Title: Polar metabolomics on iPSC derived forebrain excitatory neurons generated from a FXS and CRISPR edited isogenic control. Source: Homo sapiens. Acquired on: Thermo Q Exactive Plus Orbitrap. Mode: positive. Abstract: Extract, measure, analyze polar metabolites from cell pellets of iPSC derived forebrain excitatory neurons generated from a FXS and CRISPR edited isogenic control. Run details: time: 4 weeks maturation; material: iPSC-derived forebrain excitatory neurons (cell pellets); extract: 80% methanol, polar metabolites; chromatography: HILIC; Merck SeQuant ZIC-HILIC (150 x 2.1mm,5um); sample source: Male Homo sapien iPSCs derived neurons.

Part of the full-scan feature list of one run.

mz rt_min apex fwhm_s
550.629 3.04 3.4e4 16
126.078 3.07 1.1e5 19
178.116 3.09 1.0e5 19
118.091 3.09 7.9e4 7
423.087 3.09 5.8e4 46
259.190 3.09 5.1e4 35
165.102 3.09 4.9e4 38
169.142 3.09 4.4e4 7
209.128 3.09 4.4e4 28
295.227 3.09 4.4e4 25
221.186 3.09 3.9e4 25
85.040 3.09 3.0e4 16
843.159 3.12 4.8e4 29
633.171 3.14 5.8e4 48
150.055 3.14 4.1e4 12
305.303 3.16 2.3e5 26
178.109 3.16 1.0e5 45
165.139 3.16 3.3e4 20
208.154 3.19 1.9e5 25
171.186 3.19 1.4e5 27
178.114 3.19 9.5e4 42
279.093 3.19 6.7e4 101
133.097 3.19 4.9e4 25
146.060 3.19 4.7e4 22
663.453 3.19 4.1e4 19
131.126 3.19 3.8e4 13
120.056 3.19 3.6e4 14
262.144 3.19 3.4e4 10
167.118 3.21 6.2e4 22
125.060 3.21 4.2e4 19
142.159 3.21 3.9e4 9
186.222 3.24 9.5e4 23
133.079 3.24 4.4e4 32
133.076 3.26 4.9e4 56
235.119 3.26 4.7e4 12
102.055 3.26 3.5e4 16
170.065 3.28 7.8e4 109
128.107 3.28 6.3e4 150
96.081 3.28 5.8e4 113
124.052 3.28 5.5e4 10
258.170 3.28 4.6e4 20
183.113 3.28 4.5e4 23
104.097 3.28 3.9e4 10
137.107 3.28 3.0e4 19
167.093 3.31 4.7e5 7
355.063 3.31 3.4e5 14
104.111 3.31 1.3e5 30
118.091 3.31 9.6e4 36
188.128 3.31 6.8e4 81
177.077 3.31 5.7e4 61
196.119 3.31 5.2e4 26
399.027 3.31 4.0e4 12
202.144 3.31 3.4e4 12
158.986 3.33 5.0e4 49
488.154 3.33 3.7e4 13
97.040 3.36 7.9e4 98
203.082 3.36 4.7e4 26
250.107 3.38 1.8e5 29
220.108 3.38 5.7e4 20
278.248 3.40 3.5e4 33
181.097 3.40 3.0e4 13
72.081 3.43 4.8e5 81
172.097 3.43 1.7e5 36
133.101 3.43 5.2e4 61
151.061 3.43 4.9e4 17
112.040 3.43 4.8e4 19
314.180 3.43 4.1e4 9
267.180 3.43 3.8e4 16
147.055 3.43 3.7e4 10
216.123 3.45 4.7e5 27
118.082 3.45 8.0e4 29
178.133 3.45 6.8e4 48
132.081 3.45 4.3e4 39
263.096 3.45 3.7e4 13
170.129 3.45 3.4e4 16
178.129 3.48 1.4e5 54
196.133 3.48 1.0e5 64
142.123 3.48 8.2e4 27
170.092 3.48 7.7e4 46
212.104 3.48 7.0e4 36
261.131 3.48 5.1e4 26
268.104 3.48 4.9e4 22
261.110 3.48 4.4e4 26
197.128 3.48 4.1e4 38
182.190 3.48 3.9e4 32
832.240 3.48 3.6e4 33
340.284 3.48 3.2e4 14
224.164 3.48 3.1e4 12
178.114 3.50 1.6e5 22
170.118 3.50 1.5e5 36
184.097 3.50 5.7e4 62
157.988 3.50 4.4e4 22
176.107 3.50 3.3e4 14
126.103 3.53 1.3e5 185
188.093 3.53 9.4e4 61
112.076 3.53 7.0e4 62
113.060 3.53 6.5e4 80
159.076 3.53 4.8e4 30
208.181 3.53 3.6e4 12
212.164 3.53 3.5e4 39
